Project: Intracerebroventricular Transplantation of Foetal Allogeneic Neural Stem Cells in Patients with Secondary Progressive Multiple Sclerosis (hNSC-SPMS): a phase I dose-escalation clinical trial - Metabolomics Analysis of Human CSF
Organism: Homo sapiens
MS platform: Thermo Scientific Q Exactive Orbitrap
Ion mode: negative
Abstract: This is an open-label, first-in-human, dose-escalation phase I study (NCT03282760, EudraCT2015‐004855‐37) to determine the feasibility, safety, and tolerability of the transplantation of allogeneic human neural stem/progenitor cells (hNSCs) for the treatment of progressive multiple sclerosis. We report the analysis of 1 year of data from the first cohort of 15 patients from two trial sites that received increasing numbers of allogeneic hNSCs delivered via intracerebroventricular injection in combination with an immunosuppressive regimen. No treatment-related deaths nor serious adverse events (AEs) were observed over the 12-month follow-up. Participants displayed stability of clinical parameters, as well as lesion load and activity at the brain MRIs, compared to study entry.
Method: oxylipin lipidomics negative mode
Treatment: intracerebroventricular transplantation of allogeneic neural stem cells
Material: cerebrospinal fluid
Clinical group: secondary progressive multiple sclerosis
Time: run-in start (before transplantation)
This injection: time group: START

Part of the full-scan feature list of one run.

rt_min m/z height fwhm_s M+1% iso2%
4.49 433.0127 1.3e5 4 22 -
4.49 302.9850 9.7e4 4 - -
4.49 421.0311 4.7e4 4 - -
4.49 395.0688 4.6e4 3 - -
4.49 131.0335 3.3e4 2 - -
4.49 279.1634 2.7e5 3 22 -
4.49 121.0394 4.1e4 19 - -
4.49 182.0814 3.4e4 3 - -
4.50 353.2006 3.0e5 3 18 -
4.50 523.0613 1.7e5 2 40 -
4.50 103.0386 1.3e5 2 - -
4.50 134.0348 3.0e4 19 - -
4.50 181.0974 2.6e4 19 - -
4.50 451.0227 7.2e4 2 - -
4.50 313.2383 5.7e4 3 - -
4.50 729.4795 4.8e4 2 - -
4.50 358.0147 4.1e4 4 - -
4.50 215.0092 3.3e4 19 - -
4.50 323.1687 3.3e4 4 - -
4.50 168.1020 2.9e4 18 - -
4.50 315.2541 2.7e4 10 - -
4.50 136.0504 2.3e4 18 - -
4.50 285.2070 2.1e4 8 - -
4.51 477.1278 3.3e4 4 - -
4.51 159.1017 2.7e4 19 - -
4.51 412.0188 2.1e4 2 - -
4.51 215.0921 2.1e4 18 - -
4.51 409.0216 1.1e5 3 27 44
4.51 463.0775 4.7e4 3 31 -
4.51 226.0063 3.9e4 3 - -
4.51 479.0184 3.0e4 2 - -
4.51 595.1214 2.7e4 16 - -
4.52 447.0641 3.0e5 5 34 23
4.52 423.0441 6.4e4 2 - -
4.52 145.0859 2.7e4 19 - -
4.52 127.0365 2.4e4 18 - -
4.52 183.0109 2.3e4 4 - -
4.52 229.1441 2.2e4 18 - -
4.52 434.1448 2.1e4 1 - -
4.53 397.2261 1.5e5 3 18 -
4.53 164.8208 4.9e4 3 - -
4.53 218.9819 4.4e4 19 - -
4.53 313.0430 3.2e4 7 - -
4.53 204.9399 2.9e4 18 - -
4.53 125.0344 2.8e4 18 - -
4.53 489.2137 2.7e4 3 - -
4.53 161.0446 2.1e4 18 - -
4.53 529.3052 2.1e4 2 - -
4.53 421.2266 3.0e5 3 22 -
4.53 441.2523 7.2e4 2 - -
4.53 485.2784 3.3e4 2 - -
4.53 303.9888 2.7e4 18 - -
4.53 242.9432 2.6e4 18 - -
4.53 249.9780 2.5e4 17 - -
4.53 215.0532 2.2e4 18 - -
4.54 345.1320 5.5e4 2 - -
4.54 149.0709 3.7e4 18 - -
4.54 166.0863 3.1e4 19 - -
4.54 327.0941 2.8e4 2 - -
4.54 789.4222 2.4e4 3 - -
4.55 341.2696 5.1e4 3 - -
4.55 525.0404 3.7e4 2 46 -
4.55 284.9917 2.0e4 4 - -
4.56 463.2338 5.4e4 19 - -
4.56 612.3307 3.1e4 2 - -
4.56 289.9369 2.9e4 18 - -
4.56 158.8921 2.4e4 18 - -
4.56 619.2891 2.5e4 3 - -
4.56 564.3308 2.1e4 2 - -
4.57 485.0202 3.4e4 2 - -
4.57 256.2362 2.1e4 16 - -
4.58 407.2569 1.5e5 2 21 32
4.58 291.2001 4.6e4 4 - -
4.58 179.0555 3.2e4 3 - -
4.58 405.0347 2.3e4 4 - -
4.58 431.3163 2.1e4 2 - -
4.58 409.2727 9.1e4 2 23 28
4.58 524.0623 3.1e4 4 - -
4.58 118.9256 2.6e4 18 - -
4.58 153.1023 2.5e4 18 - -
4.58 270.2155 2.3e4 18 - -
4.58 105.0444 2.1e4 18 - -
4.59 140.0705 7.1e4 19 - -
4.59 164.0820 3.0e4 18 - -
4.60 305.1759 1.9e5 8 20 -
4.60 503.2862 2.9e4 3 - -
4.60 373.1631 2.7e4 5 - -
4.60 164.9264 2.2e4 18 - -
4.60 574.0909 7.3e4 3 - -
4.60 307.0472 3.4e4 6 - -
4.60 291.0160 2.5e4 4 - -
4.62 316.0568 7.0e4 3 - -
4.62 317.0541 5.5e4 2 - -
4.62 199.1696 2.9e4 4 - -
4.62 588.3308 1.3e5 2 31 -
4.62 300.0428 1.3e5 3 - -
4.62 243.1963 1.2e5 2 - -
4.62 425.0711 7.6e4 3 27 -
4.62 511.2336 7.3e4 20 - -
4.62 524.2779 7.3e4 2 29 -
4.62 162.8925 6.8e4 19 - -
4.62 213.1491 5.3e4 19 - -
4.62 424.0742 4.7e4 3 - -
4.62 301.0408 4.6e4 2 - -
4.62 283.2643 4.5e4 21 - -
4.62 365.0344 3.5e4 2 - -
4.62 658.1580 3.4e4 19 - -
4.62 233.0280 3.0e4 4 - -
4.62 161.8931 2.3e4 18 - -
4.62 435.0089 2.2e4 6 - -
4.62 297.5825 2.2e4 3 - -
4.62 373.0636 2.1e4 12 - -
4.62 173.0297 2.1e4 18 - -
4.63 479.0173 4.8e4 3 44 -
4.63 159.0085 2.3e4 5 - -
4.63 689.0306 2.1e4 2 - -
4.64 645.0659 2.7e5 2 53 43
4.64 667.0482 1.4e5 3 60 35
4.64 418.9585 1.3e5 2 32 24
4.64 689.0927 7.6e4 3 59 39
4.64 759.0432 6.8e4 3 70 53
4.64 576.9970 6.3e4 2 47 31
4.64 581.0497 3.8e4 3 46 44
4.64 713.0532 3.6e4 2 56 43
4.64 683.0925 2.7e4 3 - -
4.65 205.1592 6.3e4 3 - -
4.65 411.1578 3.7e4 17 - -
4.65 662.0557 3.6e4 2 47 -
4.65 569.0674 2.1e4 4 - -
4.65 499.0719 4.0e4 5 40 49
4.65 116.9195 3.2e4 17 - -
4.65 367.0139 2.1e4 5 - -
4.67 564.3309 1.2e5 3 33 -
4.67 403.0921 6.0e4 2 34 -
4.67 537.1140 5.2e4 2 45 -
4.67 379.1890 4.3e4 3 30 -
4.67 449.0975 3.4e4 2 - -
4.67 583.1194 3.0e5 2 52 32
4.67 241.0388 2.2e5 2 - -
4.67 573.0907 1.6e5 3 - -
4.67 575.0882 9.6e4 3 44 19
4.67 323.1900 7.4e4 3 15 -
4.67 126.0548 5.2e4 24 - -
4.67 627.1459 4.4e4 2 40 -
4.67 242.0378 2.8e4 3 - -
4.67 337.1846 2.1e4 14 - -
4.68 335.1899 5.4e4 2 - -
4.68 399.2751 3.6e4 2 - -
4.68 507.0493 2.9e4 4 - -
4.69 527.0206 5.9e4 2 45 30
4.69 255.1964 4.4e4 19 - -
4.69 506.0514 3.3e4 6 - -
4.69 500.2785 2.8e4 2 - -
4.69 132.9222 2.0e4 18 - -
4.69 495.0489 2.8e5 2 37 22
4.69 299.2592 1.6e5 3 20 -
4.69 485.0200 4.7e4 2 39 57
4.69 367.2453 2.8e4 9 - -
4.69 560.3802 2.4e4 2 - -
4.70 449.0433 9.0e4 3 35 23
4.71 259.1189 4.7e4 3 - -
4.71 389.0414 3.6e4 8 33 -
4.72 393.1719 1.8e5 9 22 -
4.72 493.0695 1.5e5 2 38 23
4.72 160.8917 4.0e4 19 - -
4.72 383.1428 3.8e4 7 - -
4.72 483.0407 3.6e4 2 35 49
4.72 108.0441 2.8e4 18 - -
4.72 461.1587 2.7e4 6 - -
4.72 327.2542 2.5e4 3 - -
4.72 328.1836 2.2e4 6 - -
4.74 327.1903 6.1e4 7 - -
4.74 361.1668 5.2e4 3 - -
4.74 499.0719 4.7e4 3 35 47
4.74 509.1003 3.4e4 3 - -
4.75 333.1379 4.1e4 4 - -
4.75 653.3016 3.3e4 3 - -
4.76 367.2160 3.2e4 3 - -
4.76 379.1434 2.5e4 3 - -
4.76 523.0620 3.2e5 2 45 29
4.76 567.4379 2.9e5 4 41 7
4.76 635.4257 5.0e4 4 - -
4.76 291.2002 2.7e4 3 - -
4.76 451.0229 2.5e4 2 - -
4.76 559.0389 2.1e4 3 58 65
4.76 295.0316 2.1e4 2 - -
4.78 659.1181 1.6e5 2 64 39
4.78 525.0411 1.1e5 2 42 33
4.78 271.2280 1.1e5 3 19 -
4.78 649.0891 6.4e4 2 56 70
4.78 434.9911 3.8e4 3 - -
4.78 595.1002 3.2e4 3 54 -
4.78 613.1127 2.8e4 2 - -
4.78 571.0467 2.7e4 2 - -
4.78 159.0085 2.6e4 2 - -
4.78 167.0816 2.4e4 18 - -
4.78 154.0863 4.1e4 19 - -
4.78 583.0289 3.4e4 2 - -
4.78 411.2423 2.5e4 2 - -
4.78 627.4956 2.4e4 3 - -
